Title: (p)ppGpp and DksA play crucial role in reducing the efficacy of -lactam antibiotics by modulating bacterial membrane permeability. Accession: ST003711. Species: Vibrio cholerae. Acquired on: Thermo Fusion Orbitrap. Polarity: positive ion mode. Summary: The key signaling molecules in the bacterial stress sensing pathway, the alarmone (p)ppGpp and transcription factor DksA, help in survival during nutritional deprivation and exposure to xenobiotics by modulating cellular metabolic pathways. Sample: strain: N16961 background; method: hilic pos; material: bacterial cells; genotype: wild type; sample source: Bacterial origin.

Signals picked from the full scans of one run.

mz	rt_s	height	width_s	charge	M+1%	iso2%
345.7384	141	9.9e3	9	-	-	-
202.1802	141	9.5e3	28	-	-	-
172.8514	141	9.1e3	48	-	-	-
237.1346	141	9.1e3	9	-	-	-
199.1693	141	9.0e3	60	-	-	-
292.2200	141	8.3e3	53	-	-	-
502.2438	141	6.8e3	18	-	-	-
75.0554	141	6.4e3	19	-	-	-
125.0710	141	6.2e3	16	-	-	-
346.3469	143	7.1e4	7	1	26	-
395.3997	143	4.9e4	9	1	28	-
218.1751	143	4.8e4	23	-	-	-
361.7123	143	1.6e4	11	-	-	-
378.6753	143	1.6e4	21	-	-	-
304.7427	143	1.5e4	12	-	-	-
466.5846	143	1.3e4	14	-	-	-
324.7116	143	1.1e4	11	-	-	-
365.7073	143	9.9e3	7	-	-	-
497.5983	143	8.8e3	7	-	-	-
495.6009	143	8.7e3	7	-	-	-
302.7456	143	8.3e3	11	-	-	-
349.7330	143	7.6e3	9	-	-	-
71.0857	143	7.4e3	51	-	-	-
81.0530	144	2.8e4	343	-	-	-
332.2596	144	2.5e4	5	-	-	-
137.0589	144	1.8e4	14	-	-	-
170.8544	144	1.6e4	16	-	-	-
721.5065	144	7.0e3	12	-	-	-
181.0285	146	4.8e4	53	-	-	-
240.2687	146	1.4e4	7	-	-	-
679.5113	146	9.8e3	16	-	-	-
342.2387	146	9.0e3	23	-	-	-
410.8996	146	6.9e3	17	-	-	-
380.8013	148	2.8e4	11	-	-	-
576.7718	148	2.5e4	7	-	-	-
382.7987	148	2.5e4	14	-	-	-
574.7744	148	2.5e4	7	-	-	-
364.8276	148	1.7e4	9	-	-	-
248.2221	148	1.6e4	11	-	-	-
332.2542	148	1.5e4	7	-	-	-
610.1844	148	1.3e4	273	-	-	-
366.8248	148	1.3e4	10	-	-	-
632.7331	148	1.1e4	7	-	-	-
221.1384	148	6.1e3	25	-	-	-
170.0924	150	7.3e4	24	-	-	-
558.0384	150	5.8e4	9	-	-	-
308.8664	150	5.4e4	11	-	-	-
500.8417	150	5.3e4	7	-	-	-
137.0652	150	5.3e4	18	-	-	-
232.9362	150	4.8e4	9	-	-	-
290.8948	150	4.4e4	11	-	-	-
502.8394	150	3.4e4	7	-	-	-
292.8924	150	2.0e4	7	-	-	-
456.7312	150	1.9e4	12	-	-	-
542.0644	150	1.9e4	7	-	-	-
560.7977	150	1.7e4	7	-	-	-
595.9943	150	1.5e4	7	-	-	-
631.9711	150	1.1e4	7	-	-	-
458.7288	150	1.1e4	7	-	-	-
234.1336	150	9.5e3	12	-	-	-
236.9153	150	8.4e3	32	-	-	-
705.9032	150	8.0e3	7	-	-	-
226.1802	150	7.5e3	18	-	-	-
274.9210	150	7.3e3	7	-	-	-
144.9822	150	6.8e3	9	-	-	-
296.9098	151	3.6e4	9	-	-	-
222.9770	151	3.3e4	9	-	-	-
165.0509	151	2.9e4	51	-	-	-
328.1142	151	1.7e4	25	-	-	-
116.0166	151	1.7e4	141	-	-	-
280.9357	151	1.4e4	9	-	-	-
139.0754	151	1.1e4	42	-	-	-
298.9069	151	9.8e3	12	-	-	-
115.0878	151	8.1e3	39	-	-	-
218.1540	151	7.9e3	33	-	-	-
79.0292	151	7.4e3	124	-	-	-
98.9755	151	7.3e3	12	-	-	-
514.6901	151	7.2e3	7	-	-	-
131.1179	151	7.1e3	9	-	-	-
362.9738	151	7.0e3	11	-	-	-
310.8639	151	6.8e3	7	-	-	-
305.7144	153	6.0e4	9	-	-	-
302.8955	153	5.9e4	9	-	-	-
196.9836	153	3.7e4	17	-	-	-
137.4730	153	1.5e4	14	-	-	-
136.6208	153	1.3e4	14	-	-	-
253.0949	153	1.3e4	10	-	-	-
124.0870	153	1.2e4	116	-	-	-
280.1625	153	9.5e3	40	-	-	-
340.9913	153	8.9e3	14	-	-	-
136.0758	153	7.5e3	19	-	-	-
330.1047	153	7.4e3	25	-	-	-
215.1391	155	8.8e4	10	-	-	-
182.1037	155	8.6e4	17	1	11	-
166.9508	155	6.0e4	12	-	-	-
175.9988	155	5.4e4	17	-	-	-
212.2373	155	3.0e4	9	-	-	-
331.1247	155	2.6e4	9	-	-	-
298.3466	155	2.3e4	7	-	-	-
304.6105	155	2.1e4	9	-	-	-
